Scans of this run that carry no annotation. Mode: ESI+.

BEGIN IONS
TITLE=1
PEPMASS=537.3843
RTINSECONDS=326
477.166 643
410.838 575
409.218 561
404.489 561
374.230 643
369.199 602
353.951 698
332.900 753
307.158 561
283.182 616
276.844 629
273.097 999
218.193 629
197.977 725
177.053 534
151.143 548
136.925 698
103.095 849
END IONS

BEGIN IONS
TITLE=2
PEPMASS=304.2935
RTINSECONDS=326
304.295 191
249.903 138
244.070 146
218.934 227
218.063 211
212.231 999
183.076 171
181.925 179
166.192 211
161.049 134
160.118 252
155.044 215
144.080 171
115.058 179
105.067 199
91.052 557
89.967 150
74.992 146
END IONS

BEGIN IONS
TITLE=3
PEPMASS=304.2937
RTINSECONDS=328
290.177 370
272.138 338
242.090 370
226.128 346
213.244 435
212.235 620
191.076 443
179.029 322
163.033 338
153.021 483
144.080 435
137.020 362
135.075 403
131.068 475
105.066 322
97.990 346
91.055 999
63.044 387
END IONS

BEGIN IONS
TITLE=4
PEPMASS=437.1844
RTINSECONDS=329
427.096 716
397.148 782
348.122 749
334.863 866
303.121 699
250.977 699
234.955 716
215.075 849
197.079 849
173.013 716
154.051 716
149.031 999
135.079 816
134.070 699
134.015 716
133.062 732
123.046 883
59.060 883
END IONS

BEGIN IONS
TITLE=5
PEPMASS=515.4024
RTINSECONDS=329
421.496 451
404.965 413
338.922 567
308.820 432
307.077 490
294.096 519
249.020 423
217.106 480
190.092 682
161.029 490
143.017 999
133.064 451
126.853 394
116.022 500
115.020 864
114.861 423
112.988 423
105.001 471
END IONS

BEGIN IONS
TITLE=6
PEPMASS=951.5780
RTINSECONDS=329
616.339 26
583.408 33
539.401 26
538.385 50
537.391 154
455.228 27
439.203 39
438.194 185
437.270 29
437.192 999
436.086 34
435.915 33
416.708 30
393.784 27
384.701 37
346.760 27
303.119 44
235.095 30
END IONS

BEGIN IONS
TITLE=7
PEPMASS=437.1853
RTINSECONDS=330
402.206 588
318.130 517
303.125 588
280.211 552
269.070 717
249.139 552
233.919 494
199.116 787
198.989 564
196.083 529
187.026 576
179.080 552
159.057 494
144.101 494
133.066 999
121.096 564
120.077 541
107.081 552
END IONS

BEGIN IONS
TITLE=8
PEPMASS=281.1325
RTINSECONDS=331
270.122 371
264.140 380
251.911 354
244.897 248
236.073 318
224.882 327
224.145 124
191.007 460
149.839 248
149.026 407
142.059 371
134.100 362
133.064 999
105.066 336
103.006 177
102.915 389
98.004 327
END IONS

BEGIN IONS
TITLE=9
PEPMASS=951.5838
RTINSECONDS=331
755.903 58
686.062 62
552.101 59
538.393 117
537.388 281
525.614 60
448.311 58
439.193 104
438.188 298
437.191 999
437.113 60
436.152 73
435.666 59
435.169 69
415.190 62
402.030 59
303.120 92
266.026 81
END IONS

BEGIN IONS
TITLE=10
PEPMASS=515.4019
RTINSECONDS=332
473.209 230
451.110 213
441.046 326
368.358 219
335.140 264
322.959 241
317.148 247
274.035 247
246.139 281
215.070 247
202.084 219
176.098 241
143.015 999
133.033 275
122.907 270
115.023 488
106.997 286
105.004 376
END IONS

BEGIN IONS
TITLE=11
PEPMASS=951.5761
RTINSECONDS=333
822.254 142
813.261 131
798.221 138
686.307 190
683.812 138
602.215 166
539.509 124
538.394 550
537.395 999
438.308 156
438.201 200
437.193 577
436.179 252
435.175 477
360.935 142
309.804 135
304.127 142
297.956 207
END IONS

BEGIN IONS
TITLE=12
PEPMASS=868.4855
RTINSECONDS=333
556.350 25
540.395 52
539.399 168
538.398 371
538.298 28
537.393 999
535.663 27
527.117 26
482.926 25
456.039 25
389.149 27
363.420 31
347.202 27
328.253 25
317.041 24
266.958 26
258.064 28
135.003 25
END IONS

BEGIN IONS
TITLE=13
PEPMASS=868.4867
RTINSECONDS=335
540.403 35
539.394 136
539.230 16
538.396 320
537.480 38
537.394 999
537.271 21
537.219 16
536.259 17
521.997 20
490.990 18
472.425 16
442.858 18
440.803 17
358.123 18
355.221 19
255.812 16
231.856 16
END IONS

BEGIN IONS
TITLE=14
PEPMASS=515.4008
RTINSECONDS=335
400.941 219
292.201 209
285.144 229
283.134 234
276.062 219
256.927 199
247.972 199
245.050 328
226.904 224
225.105 199
213.086 204
161.089 259
143.017 999
139.069 204
133.032 244
119.013 249
115.017 288
105.847 199
END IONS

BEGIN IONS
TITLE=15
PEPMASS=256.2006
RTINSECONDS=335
256.204 883
254.074 131
224.130 116
197.118 118
185.121 147
184.110 108
172.108 116
171.105 999
170.097 283
169.085 111
164.173 173
158.100 134
157.085 106
114.090 131
105.077 136
74.088 136
65.916 167
60.025 108
END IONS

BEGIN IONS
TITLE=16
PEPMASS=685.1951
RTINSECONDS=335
538.372 382
460.834 478
446.867 348
439.901 391
372.084 304
365.921 478
362.964 339
358.134 330
354.091 999
351.178 313
343.259 321
305.969 339
303.104 382
300.021 348
240.142 339
199.031 365
185.085 443
165.080 426
END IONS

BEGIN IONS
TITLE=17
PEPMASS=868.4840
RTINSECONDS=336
808.166 307
729.337 265
727.059 328
685.066 307
538.410 999
537.391 699
495.973 265
449.880 259
393.204 259
385.179 265
362.108 433
357.935 286
350.145 286
347.302 280
344.902 265
291.165 342
281.940 314
101.028 300
END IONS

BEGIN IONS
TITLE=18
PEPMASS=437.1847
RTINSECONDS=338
437.189 999
407.769 324
405.164 311
368.690 331
354.059 410
340.323 284
313.134 284
311.878 344
252.911 364
225.972 278
214.909 291
183.022 298
162.081 291
157.083 291
155.071 284
124.122 364
105.068 278
88.982 324
END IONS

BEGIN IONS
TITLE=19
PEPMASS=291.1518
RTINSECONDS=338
250.189 188
249.183 999
233.157 599
219.138 167
217.118 146
201.129 153
178.090 185
177.148 174
175.114 157
175.072 157
173.087 174
169.104 185
167.995 174
163.040 146
162.142 164
159.077 164
129.066 157
97.078 160
END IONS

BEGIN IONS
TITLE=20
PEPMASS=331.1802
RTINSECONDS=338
284.092 999
269.098 306
268.099 245
256.089 221
253.098 300
252.063 460
242.204 282
240.257 276
237.071 288
224.064 208
215.090 227
197.051 221
188.996 288
179.045 306
154.017 282
150.100 313
140.936 215
104.913 343
END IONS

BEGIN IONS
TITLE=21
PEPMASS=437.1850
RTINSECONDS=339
437.181 784
403.188 413
329.166 353
327.186 353
259.082 413
257.160 474
254.159 534
246.123 431
236.079 431
235.098 474
235.001 353
202.109 999
176.934 413
151.814 534
133.070 379
123.117 413
114.972 396
107.085 362
END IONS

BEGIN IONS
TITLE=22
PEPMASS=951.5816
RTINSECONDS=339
540.267 70
539.417 125
539.385 231
538.649 70
538.394 211
537.395 999
536.627 73
536.193 76
457.081 83
455.211 70
438.195 319
438.120 75
438.076 75
437.191 960
435.192 75
303.114 72
246.179 90
227.057 116
END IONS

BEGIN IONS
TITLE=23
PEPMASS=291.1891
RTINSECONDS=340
272.196 433
262.163 611
245.109 522
233.171 566
233.164 400
229.155 411
219.137 666
217.919 444
217.226 511
217.115 999
203.104 721
191.110 533
186.922 389
175.072 433
162.091 433
148.987 488
123.090 555
117.999 455
END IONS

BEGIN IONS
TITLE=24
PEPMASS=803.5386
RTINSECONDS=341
683.962 54
539.390 102
538.393 444
538.270 57
537.479 52
537.391 999
468.100 50
463.332 56
441.267 55
414.781 69
314.844 55
307.178 50
292.130 72
289.154 95
279.276 50
132.987 82
110.907 78
106.950 52
END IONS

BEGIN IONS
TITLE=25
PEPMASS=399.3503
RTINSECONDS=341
329.180 565
296.296 999
283.258 383
281.098 404
280.135 484
258.170 464
252.164 414
224.178 414
216.020 504
204.909 504
199.925 454
193.010 555
147.079 605
144.965 838
129.886 484
128.985 535
107.971 525
99.061 363
END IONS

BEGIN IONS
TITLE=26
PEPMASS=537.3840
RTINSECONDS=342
500.295 690
500.019 817
470.239 908
453.531 726
452.895 853
450.717 726
449.260 817
380.819 690
369.198 690
293.946 726
273.219 690
261.037 962
235.865 763
216.072 853
215.166 999
181.101 853
152.998 763
136.974 726
END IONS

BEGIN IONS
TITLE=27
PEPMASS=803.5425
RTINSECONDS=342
540.395 37
539.386 129
539.236 27
538.603 33
538.393 299
538.219 26
537.392 999
537.315 56
534.974 32
500.986 26
435.346 26
369.219 28
337.125 32
290.156 30
289.155 41
288.914 32
267.925 28
250.237 26
END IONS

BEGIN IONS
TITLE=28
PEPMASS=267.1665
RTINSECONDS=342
248.191 72
212.100 65
182.105 70
138.961 63
136.934 107
119.085 82
118.924 116
99.055 21
98.984 999
97.011 151
80.027 70
59.914 63
53.057 93
END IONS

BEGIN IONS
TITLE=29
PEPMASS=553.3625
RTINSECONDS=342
524.743 464
438.183 464
421.492 394
379.213 473
307.018 377
302.030 447
290.149 456
289.276 464
289.152 789
284.093 403
271.173 377
251.299 421
244.128 500
238.173 500
233.087 999
200.094 412
189.171 412
115.958 403
END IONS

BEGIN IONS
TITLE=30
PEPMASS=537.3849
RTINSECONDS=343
537.392 999
535.348 57
527.235 50
515.357 59
489.214 50
488.954 67
447.044 62
423.263 71
405.357 50
369.221 88
355.060 50
307.161 55
269.122 71
235.984 49
206.193 49
175.151 59
144.963 112
121.061 50
END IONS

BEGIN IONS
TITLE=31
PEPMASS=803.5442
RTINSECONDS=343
695.992 84
659.286 99
540.363 114
539.395 77
538.399 487
537.392 999
513.709 72
507.780 79
461.843 89
399.269 77
395.860 72
388.827 82
351.211 72
290.218 86
268.029 71
233.092 74
225.924 87
171.121 84
END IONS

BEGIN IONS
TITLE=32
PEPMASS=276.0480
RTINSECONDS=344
232.970 384
232.053 410
217.948 418
187.100 410
167.124 435
165.064 367
162.975 393
159.085 359
156.011 751
155.014 350
154.015 538
153.072 444
141.022 461
139.057 359
123.044 999
116.010 367
114.005 367
110.085 435
END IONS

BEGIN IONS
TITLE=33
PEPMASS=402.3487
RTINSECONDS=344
399.027 114
334.011 189
285.262 173
284.263 464
283.263 999
283.205 111
282.241 144
277.887 124
246.032 111
243.948 186
236.930 131
234.989 114
183.121 170
170.026 118
160.108 124
132.105 176
121.076 127
109.099 157
END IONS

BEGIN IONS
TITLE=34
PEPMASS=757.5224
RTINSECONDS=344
663.279 266
620.844 206
591.701 327
537.397 999
483.836 406
457.771 254
446.261 218
413.816 206
411.920 260
383.749 206
375.173 266
371.923 248
340.305 200
231.015 218
218.984 309
198.114 345
195.067 279
161.034 272
END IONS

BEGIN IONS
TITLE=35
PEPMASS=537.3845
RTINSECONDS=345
485.361 795
470.718 851
430.109 906
404.821 814
403.029 814
395.041 999
394.875 795
370.204 814
339.964 832
328.917 851
254.995 777
252.863 851
235.997 832
234.987 869
165.792 887
107.090 869
105.048 887
57.917 832
END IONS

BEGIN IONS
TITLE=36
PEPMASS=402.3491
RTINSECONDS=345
332.246 257
322.169 242
310.912 223
289.073 218
285.289 223
284.256 296
283.264 999
202.118 223
184.108 209
171.113 213
159.120 301
155.178 233
154.128 209
150.952 218
139.116 209
133.079 218
131.087 204
109.105 199
END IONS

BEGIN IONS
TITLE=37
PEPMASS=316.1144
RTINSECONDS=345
314.181 589
263.089 512
262.059 768
259.047 538
234.999 999
225.144 538
162.982 704
161.054 538
154.010 627
152.920 576
144.963 666
126.007 730
110.979 653
108.987 742
107.055 717
105.048 666
103.046 525
99.972 486
END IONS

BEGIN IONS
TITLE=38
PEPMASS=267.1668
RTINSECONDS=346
245.100 235
231.072 235
226.125 356
208.098 310
197.093 212
190.098 242
154.066 250
151.858 166
133.063 151
128.057 325
115.002 136
98.984 999
END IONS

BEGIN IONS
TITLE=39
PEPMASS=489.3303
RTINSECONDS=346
489.334 999
429.828 408
374.815 449
358.869 408
296.830 357
289.164 418
281.025 693
267.140 408
254.105 387
232.163 550
217.071 347
211.063 469
208.926 398
196.931 500
186.121 347
164.079 438
111.010 357
94.898 438
END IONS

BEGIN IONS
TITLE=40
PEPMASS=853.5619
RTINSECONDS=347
780.478 428
723.843 483
686.786 505
538.372 626
537.394 999
494.799 450
421.202 417
385.166 417
341.117 439
340.239 461
338.032 439
289.154 406
243.979 406
235.966 735
197.812 395
180.989 439
143.002 483
109.058 417
END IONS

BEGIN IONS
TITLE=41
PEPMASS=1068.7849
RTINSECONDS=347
966.024 177
790.749 195
789.143 213
782.821 177
752.667 168
666.332 213
555.393 186
555.353 318
554.887 195
554.397 309
553.381 999
547.080 223
537.389 277
502.930 213
431.075 200
314.174 182
313.224 200
313.179 504
END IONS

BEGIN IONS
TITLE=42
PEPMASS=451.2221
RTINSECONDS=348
451.225 999
449.281 130
445.475 159
356.998 184
331.221 196
323.234 135
306.112 155
303.041 155
298.169 159
289.198 163
253.009 232
250.079 204
243.119 147
240.914 179
231.133 147
212.831 106
150.925 179
147.113 192
END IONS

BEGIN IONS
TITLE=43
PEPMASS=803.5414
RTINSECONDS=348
801.491 430
659.424 193
540.407 206
539.388 220
538.397 412
537.395 999
536.632 188
457.818 179
414.355 179
375.208 211
368.862 193
319.086 179
307.950 251
287.161 211
228.920 229
184.974 220
143.178 206
127.882 179
END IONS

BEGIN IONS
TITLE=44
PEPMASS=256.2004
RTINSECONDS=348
224.106 215
212.918 263
191.002 202
185.121 194
184.115 517
184.089 194
173.117 237
172.110 465
171.103 999
164.831 202
158.929 189
158.087 267
157.083 301
156.080 349
145.988 220
130.070 224
101.954 202
48.068 202
END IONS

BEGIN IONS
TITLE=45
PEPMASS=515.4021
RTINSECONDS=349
348.022 202
333.154 186
273.848 178
243.047 178
225.044 178
188.111 178
152.023 186
145.024 258
145.009 389
143.016 999
133.032 210
126.887 194
121.954 186
119.016 448
115.021 392
110.116 262
104.999 333
89.003 337
END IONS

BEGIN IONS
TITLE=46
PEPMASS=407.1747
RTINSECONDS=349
407.170 709
341.231 709
336.336 690
332.917 781
327.132 636
275.177 672
229.101 963
216.986 672
215.078 636
211.932 709
210.959 636
177.087 709
162.068 709
133.070 672
121.969 854
107.086 636
106.064 999
64.085 690
END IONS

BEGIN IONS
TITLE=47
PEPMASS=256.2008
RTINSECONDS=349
256.203 748
239.930 170
203.067 154
188.062 170
184.111 302
172.108 392
171.106 999
167.087 180
156.903 183
156.075 283
144.082 167
134.070 173
131.075 186
129.073 151
110.940 167
107.086 164
105.064 157
102.974 161
END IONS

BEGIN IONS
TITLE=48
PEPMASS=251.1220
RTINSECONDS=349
230.876 76
225.043 162
208.104 238
185.895 270
169.925 297
157.015 124
134.093 162
133.064 432
122.998 184
110.973 189
109.097 194
107.073 248
107.049 243
105.069 999
103.055 184
99.134 243
75.090 65
72.036 200
END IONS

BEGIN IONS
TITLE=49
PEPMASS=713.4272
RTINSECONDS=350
649.815 599
509.140 676
493.839 738
481.886 753
436.098 707
407.184 983
375.192 676
330.051 630
289.070 569
253.991 815
236.912 768
232.087 569
213.121 692
209.171 584
184.111 876
171.056 615
170.135 999
161.087 661
END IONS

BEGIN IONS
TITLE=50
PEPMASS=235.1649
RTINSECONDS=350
235.168 340
226.149 120
221.128 161
219.133 191
180.112 321
179.105 999
163.119 139
163.075 194
157.105 137
156.069 120
145.037 120
123.039 182
122.067 132
107.049 354
105.072 241
95.086 120
92.111 128
88.089 132
END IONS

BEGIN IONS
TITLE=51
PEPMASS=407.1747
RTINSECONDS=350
407.180 999
390.241 228
372.702 203
369.214 274
363.082 223
355.142 451
346.279 188
339.123 238
337.114 208
293.117 228
235.178 208
203.056 243
202.996 238
191.084 238
157.015 243
142.928 213
133.065 238
132.070 314
END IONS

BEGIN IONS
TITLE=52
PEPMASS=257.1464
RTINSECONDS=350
240.167 531
228.144 515
222.079 702
199.132 656
198.913 718
198.125 843
184.111 765
181.093 640
180.104 515
174.091 578
171.099 999
161.109 562
160.118 593
159.107 593
157.892 734
156.079 640
143.073 796
120.090 484
END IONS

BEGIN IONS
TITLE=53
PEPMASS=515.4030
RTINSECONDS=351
457.034 217
400.145 225
373.079 203
293.977 217
272.141 283
248.069 203
232.982 203
185.182 190
145.006 230
144.020 544
143.015 999
128.969 234
117.867 261
117.014 221
116.025 438
115.019 225
104.996 230
67.899 234
END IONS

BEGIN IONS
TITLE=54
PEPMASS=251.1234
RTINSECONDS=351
237.141 210
236.113 250
221.918 318
193.124 426
182.938 221
175.104 233
155.086 295
143.085 227
139.033 307
137.060 233
136.081 210
134.071 301
133.084 278
133.066 999
107.071 250
105.066 471
103.058 216
81.980 278
END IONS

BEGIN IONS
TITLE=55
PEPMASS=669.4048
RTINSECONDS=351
669.413 999
667.288 116
604.322 105
598.348 116
590.250 105
537.392 175
536.982 123
425.165 136
421.333 118
420.239 118
407.176 157
361.135 105
349.185 105
339.164 103
284.885 105
218.089 108
203.061 103
187.952 121
END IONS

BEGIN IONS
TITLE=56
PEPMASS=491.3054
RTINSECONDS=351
391.244 117
389.235 120
381.204 117
380.718 207
380.214 115
273.146 101
272.151 138
262.828 113
258.152 140
257.149 999
257.013 127
254.175 101
250.189 101
217.995 104
209.110 104
194.914 106
135.119 115
79.995 104
END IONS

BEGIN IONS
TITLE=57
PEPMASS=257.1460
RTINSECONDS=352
229.176 339
216.927 519
213.139 311
197.112 151
194.900 424
184.114 424
171.098 999
171.076 368
170.094 509
169.085 330
158.089 160
142.068 320
139.979 396
134.077 396
108.081 377
106.077 509
103.052 396
69.891 358
END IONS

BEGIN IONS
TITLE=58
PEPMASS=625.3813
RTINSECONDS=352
539.323 666
503.028 666
480.035 761
434.761 714
427.343 761
403.168 761
347.124 729
339.277 840
324.918 650
260.102 666
254.153 919
249.214 666
235.181 650
234.897 856
193.015 999
171.061 777
155.068 650
149.099 698
END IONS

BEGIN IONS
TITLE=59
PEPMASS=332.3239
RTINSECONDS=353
332.326 245
313.218 154
271.209 161
262.044 172
252.066 135
241.269 146
240.262 999
237.881 143
235.141 150
209.107 176
209.087 230
208.078 139
191.979 143
184.108 132
147.101 154
141.019 132
119.089 230
91.054 402
END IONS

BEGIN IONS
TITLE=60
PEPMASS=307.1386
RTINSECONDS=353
305.190 483
305.158 362
279.159 220
278.159 318
265.876 340
227.057 527
218.871 450
213.237 999
172.932 428
114.010 494
112.056 604
110.976 571
105.030 461
102.925 516
71.936 615
END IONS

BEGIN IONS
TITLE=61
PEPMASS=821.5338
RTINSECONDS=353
540.393 85
539.396 111
538.396 418
537.392 999
536.775 59
513.361 50
476.843 45
467.131 47
466.392 49
456.953 49
448.146 56
437.200 52
420.010 44
372.191 41
357.810 44
329.111 42
242.130 42
103.137 48
END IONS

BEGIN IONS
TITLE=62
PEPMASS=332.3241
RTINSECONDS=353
330.320 210
286.230 202
275.097 187
269.102 278
240.267 999
224.139 175
219.041 347
193.923 195
188.015 175
187.010 233
164.959 153
163.109 156
149.097 164
137.949 175
127.013 362
121.063 164
92.059 195
91.060 225
END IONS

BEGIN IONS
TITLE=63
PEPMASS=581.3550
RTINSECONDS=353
579.323 694
562.243 830
462.758 745
419.818 999
414.270 813
411.398 593
411.120 627
366.183 762
354.381 982
337.114 660
307.143 593
240.954 576
227.132 846
220.063 897
219.022 745
189.125 660
168.930 948
150.092 931
END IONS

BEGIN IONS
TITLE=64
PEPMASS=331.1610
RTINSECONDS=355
286.207 107
284.091 192
268.097 165
241.273 187
240.268 290
221.074 115
220.041 112
219.040 999
194.089 110
187.143 110
181.061 120
154.917 105
149.100 267
130.081 122
127.037 110
127.012 202
121.070 222
91.051 137
END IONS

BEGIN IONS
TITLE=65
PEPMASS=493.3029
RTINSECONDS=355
489.086 567
399.798 540
393.247 527
370.258 810
354.190 567
347.413 904
336.902 567
297.186 527
261.255 540
259.121 999
232.096 675
220.934 891
218.031 661
200.105 554
170.095 702
165.945 608
160.065 634
142.062 797
END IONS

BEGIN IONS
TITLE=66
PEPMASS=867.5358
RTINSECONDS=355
596.849 65
539.392 136
538.394 293
537.396 999
477.726 56
440.452 46
429.052 47
426.175 46
405.842 55
392.726 46
375.960 49
370.205 45
353.142 57
352.133 66
338.112 44
337.113 120
300.869 44
122.927 58
END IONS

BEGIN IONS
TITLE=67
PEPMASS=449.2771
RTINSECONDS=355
432.063 728
387.153 542
337.169 610
337.143 592
328.184 610
302.051 592
290.102 694
281.185 643
281.051 576
278.119 999
271.117 846
219.043 542
206.977 728
203.064 677
171.063 660
162.982 711
127.035 711
111.043 660
END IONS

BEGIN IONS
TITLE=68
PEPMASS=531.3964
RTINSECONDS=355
440.193 341
420.193 310
419.178 333
385.170 341
335.267 349
292.913 287
274.896 418
255.001 341
247.943 387
243.221 310
235.001 387
216.984 349
163.944 356
162.969 302
143.016 999
123.012 333
115.030 410
105.000 612
END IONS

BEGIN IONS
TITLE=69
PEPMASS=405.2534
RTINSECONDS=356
405.258 999
357.235 228
354.925 289
343.219 216
339.215 205
319.880 200
313.226 244
299.814 222
297.214 211
268.202 233
249.089 216
236.116 211
223.136 211
160.111 350
150.090 266
133.065 894
122.101 205
70.994 266
END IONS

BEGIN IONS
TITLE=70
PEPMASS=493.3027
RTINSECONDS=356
493.310 999
490.281 404
454.846 510
446.159 330
385.155 319
372.119 361
357.144 404
339.021 330
295.049 361
251.167 436
245.150 393
240.136 276
237.050 595
207.040 436
181.968 361
180.994 446
155.066 468
148.112 383
END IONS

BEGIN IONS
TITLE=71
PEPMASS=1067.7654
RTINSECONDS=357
908.371 197
824.013 143
555.433 186
555.398 311
555.366 172
554.394 372
553.384 999
537.404 218
537.292 158
484.034 190
433.277 179
350.928 168
339.219 165
314.177 197
313.178 462
288.106 183
280.172 172
213.913 158
END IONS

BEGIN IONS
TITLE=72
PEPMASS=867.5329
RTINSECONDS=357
831.963 181
716.249 176
659.077 196
647.013 191
616.355 176
615.994 201
538.402 181
537.388 999
513.880 176
496.089 211
488.079 215
458.845 201
414.011 294
357.198 181
352.134 343
350.913 250
287.975 196
280.885 196
END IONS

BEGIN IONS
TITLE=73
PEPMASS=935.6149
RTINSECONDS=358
659.353 37
655.781 38
599.342 39
538.380 46
537.386 77
422.236 199
421.233 999
420.190 48
419.186 132
418.450 39
354.180 36
346.039 37
322.143 65
321.142 173
226.940 35
221.051 47
219.261 51
146.980 85
END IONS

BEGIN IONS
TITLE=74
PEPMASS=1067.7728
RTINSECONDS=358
663.715 118
595.266 132
555.340 138
554.878 124
554.377 172
553.387 999
539.400 132
537.386 175
527.199 113
489.514 121
421.242 118
375.845 129
346.201 121
315.187 132
314.181 315
313.178 577
273.877 141
146.985 115
END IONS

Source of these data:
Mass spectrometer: maXis
Run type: standard
Dose: 10 µM
Extract: methanol
Title: NIH Pharmacologically Active Library
MassIVE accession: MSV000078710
